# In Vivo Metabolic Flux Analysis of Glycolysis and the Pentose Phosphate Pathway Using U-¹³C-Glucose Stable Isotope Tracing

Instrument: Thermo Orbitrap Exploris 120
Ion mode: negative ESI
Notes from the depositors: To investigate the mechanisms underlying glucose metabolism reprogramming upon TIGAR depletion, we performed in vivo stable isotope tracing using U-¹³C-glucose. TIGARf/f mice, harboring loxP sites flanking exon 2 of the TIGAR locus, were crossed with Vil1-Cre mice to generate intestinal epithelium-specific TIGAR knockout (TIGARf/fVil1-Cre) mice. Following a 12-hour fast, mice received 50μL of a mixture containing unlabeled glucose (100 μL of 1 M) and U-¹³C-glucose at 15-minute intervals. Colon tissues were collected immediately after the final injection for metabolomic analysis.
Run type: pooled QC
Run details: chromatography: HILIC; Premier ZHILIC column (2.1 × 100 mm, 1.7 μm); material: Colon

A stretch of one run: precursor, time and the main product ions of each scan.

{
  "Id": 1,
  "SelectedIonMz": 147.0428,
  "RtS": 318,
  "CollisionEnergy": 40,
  "masses": [59.014, 102.056, 103.060, 129.039],
  "heights": [4, 24, 100, 55]
}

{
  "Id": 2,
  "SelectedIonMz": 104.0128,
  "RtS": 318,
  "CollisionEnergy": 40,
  "masses": [73.091, 87.067, 104.013],
  "heights": [4, 5, 100]
}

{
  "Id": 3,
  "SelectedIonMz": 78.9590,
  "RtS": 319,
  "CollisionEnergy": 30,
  "masses": [78.959],
  "heights": [100]
}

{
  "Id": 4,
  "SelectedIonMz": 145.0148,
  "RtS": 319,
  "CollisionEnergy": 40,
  "masses": [102.056, 128.035],
  "heights": [100, 48]
}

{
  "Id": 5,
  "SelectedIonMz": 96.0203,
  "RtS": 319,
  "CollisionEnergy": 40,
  "masses": [69.396, 78.959, 80.253, 96.020],
  "heights": [3, 6, 2, 100]
}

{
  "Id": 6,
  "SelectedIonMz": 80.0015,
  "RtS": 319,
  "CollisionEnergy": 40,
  "masses": [59.756, 60.403, 80.002],
  "heights": [3, 2, 100]
}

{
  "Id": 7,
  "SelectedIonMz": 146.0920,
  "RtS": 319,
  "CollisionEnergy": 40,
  "masses": [102.056, 128.036],
  "heights": [100, 45]
}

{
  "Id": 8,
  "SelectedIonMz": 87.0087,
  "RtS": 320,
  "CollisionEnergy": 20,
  "masses": [59.014, 87.009],
  "heights": [3, 100]
}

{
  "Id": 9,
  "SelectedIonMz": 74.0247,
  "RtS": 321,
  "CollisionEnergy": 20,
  "masses": [74.025, 74.102],
  "heights": [100, 2]
}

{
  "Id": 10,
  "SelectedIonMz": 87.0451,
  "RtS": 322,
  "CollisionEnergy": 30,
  "masses": [50.414, 59.014, 65.221, 87.045],
  "heights": [21, 100, 18, 30]
}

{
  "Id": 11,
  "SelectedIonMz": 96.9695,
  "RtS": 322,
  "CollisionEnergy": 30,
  "masses": [55.923, 78.959, 96.970],
  "heights": [5, 100, 76]
}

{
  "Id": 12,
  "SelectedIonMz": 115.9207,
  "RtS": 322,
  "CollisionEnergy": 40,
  "masses": [72.017, 74.025, 99.926, 115.921],
  "heights": [1, 1, 25, 100]
}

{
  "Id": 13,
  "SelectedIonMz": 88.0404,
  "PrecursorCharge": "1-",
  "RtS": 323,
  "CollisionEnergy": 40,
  "masses": [59.014, 88.040],
  "heights": [1, 100]
}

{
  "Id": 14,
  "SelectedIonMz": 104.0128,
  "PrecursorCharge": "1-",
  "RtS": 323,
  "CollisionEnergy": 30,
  "masses": [59.014, 75.009],
  "heights": [53, 100]
}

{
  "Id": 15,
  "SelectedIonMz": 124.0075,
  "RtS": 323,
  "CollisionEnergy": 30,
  "masses": [79.957, 82.945, 124.007],
  "heights": [27, 3, 100]
}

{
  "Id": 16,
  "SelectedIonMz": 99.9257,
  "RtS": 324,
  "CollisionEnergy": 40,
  "masses": [52.730, 68.857, 99.926],
  "heights": [1, 1, 100]
}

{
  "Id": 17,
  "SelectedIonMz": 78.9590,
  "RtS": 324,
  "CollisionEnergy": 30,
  "masses": [78.919, 78.959, 79.018],
  "heights": [1, 100, 1]
}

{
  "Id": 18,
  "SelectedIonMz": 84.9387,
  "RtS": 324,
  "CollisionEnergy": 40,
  "masses": [55.019, 57.035, 84.939],
  "heights": [100, 45, 37]
}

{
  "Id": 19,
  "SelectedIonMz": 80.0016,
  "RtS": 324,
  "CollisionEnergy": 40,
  "masses": [58.496, 80.002],
  "heights": [2, 100]
}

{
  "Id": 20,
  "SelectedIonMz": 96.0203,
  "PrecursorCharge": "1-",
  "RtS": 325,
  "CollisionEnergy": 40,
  "masses": [96.020],
  "heights": [100]
}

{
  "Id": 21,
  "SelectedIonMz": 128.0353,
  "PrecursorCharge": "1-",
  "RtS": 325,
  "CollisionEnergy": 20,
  "masses": [57.035, 128.035],
  "heights": [1, 100]
}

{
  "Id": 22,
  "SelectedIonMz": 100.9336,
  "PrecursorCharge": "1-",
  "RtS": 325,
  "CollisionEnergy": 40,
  "masses": [55.019, 57.035, 83.014, 100.934],
  "heights": [13, 4, 4, 100]
}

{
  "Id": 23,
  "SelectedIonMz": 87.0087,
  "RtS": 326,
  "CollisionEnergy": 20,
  "masses": [59.014, 87.009],
  "heights": [4, 100]
}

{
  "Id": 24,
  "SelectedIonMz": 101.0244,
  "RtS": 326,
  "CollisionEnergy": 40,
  "masses": [55.019, 101.024],
  "heights": [100, 51]
}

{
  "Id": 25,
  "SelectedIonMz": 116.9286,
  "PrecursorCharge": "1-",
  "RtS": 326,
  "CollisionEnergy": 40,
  "masses": [64.007, 66.010, 74.025, 74.033, 81.927, 90.010, 100.926],
  "heights": [12, 12, 21, 10, 10, 92, 100]
}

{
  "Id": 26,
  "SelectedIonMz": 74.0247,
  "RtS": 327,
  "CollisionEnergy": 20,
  "masses": [55.228, 55.740, 68.671, 74.025],
  "heights": [1, 1, 1, 100]
}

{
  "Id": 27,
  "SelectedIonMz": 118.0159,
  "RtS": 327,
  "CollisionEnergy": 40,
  "masses": [66.010, 74.025, 85.960, 90.010, 100.926, 118.016],
  "heights": [9, 6, 4, 35, 42, 100]
}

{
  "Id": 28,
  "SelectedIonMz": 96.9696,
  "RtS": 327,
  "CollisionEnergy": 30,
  "masses": [78.959, 96.970],
  "heights": [100, 66]
}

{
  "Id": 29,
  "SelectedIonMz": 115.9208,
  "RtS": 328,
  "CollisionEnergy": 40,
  "masses": [50.979, 99.926, 115.921],
  "heights": [3, 37, 100]
}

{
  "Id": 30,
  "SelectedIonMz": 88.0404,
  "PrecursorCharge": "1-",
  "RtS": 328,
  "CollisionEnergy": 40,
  "masses": [59.014, 88.040],
  "heights": [2, 100]
}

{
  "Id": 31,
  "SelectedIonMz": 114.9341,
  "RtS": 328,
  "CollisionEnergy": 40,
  "masses": [67.058, 71.014, 72.017, 97.931, 99.926, 114.934],
  "heights": [4, 97, 16, 22, 8, 100]
}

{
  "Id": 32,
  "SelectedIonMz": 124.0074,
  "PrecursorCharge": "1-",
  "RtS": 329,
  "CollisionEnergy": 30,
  "masses": [79.957, 124.007],
  "heights": [31, 100]
}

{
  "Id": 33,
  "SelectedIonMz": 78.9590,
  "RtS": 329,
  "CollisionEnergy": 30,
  "masses": [78.919, 78.959, 79.018],
  "heights": [3, 100, 2]
}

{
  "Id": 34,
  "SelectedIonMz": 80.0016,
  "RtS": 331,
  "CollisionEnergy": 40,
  "masses": [60.593, 80.002],
  "heights": [2, 100]
}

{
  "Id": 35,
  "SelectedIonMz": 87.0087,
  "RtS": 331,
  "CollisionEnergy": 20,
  "masses": [59.014, 87.009],
  "heights": [5, 100]
}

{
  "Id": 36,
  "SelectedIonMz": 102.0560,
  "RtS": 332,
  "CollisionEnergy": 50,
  "masses": [82.630, 102.057],
  "heights": [18, 100]
}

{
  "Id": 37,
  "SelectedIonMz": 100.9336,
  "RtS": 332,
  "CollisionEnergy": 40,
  "masses": [57.035, 73.030, 79.955, 83.014, 100.934],
  "heights": [100, 6, 5, 7, 76]
}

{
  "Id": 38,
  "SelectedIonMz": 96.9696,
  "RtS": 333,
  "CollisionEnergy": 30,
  "masses": [53.955, 78.959, 96.970],
  "heights": [2, 100, 63]
}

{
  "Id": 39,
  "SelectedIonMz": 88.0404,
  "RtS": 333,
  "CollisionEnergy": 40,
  "masses": [88.040],
  "heights": [100]
}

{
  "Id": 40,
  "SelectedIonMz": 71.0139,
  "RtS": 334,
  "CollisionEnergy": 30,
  "masses": [54.974, 71.014],
  "heights": [9, 100]
}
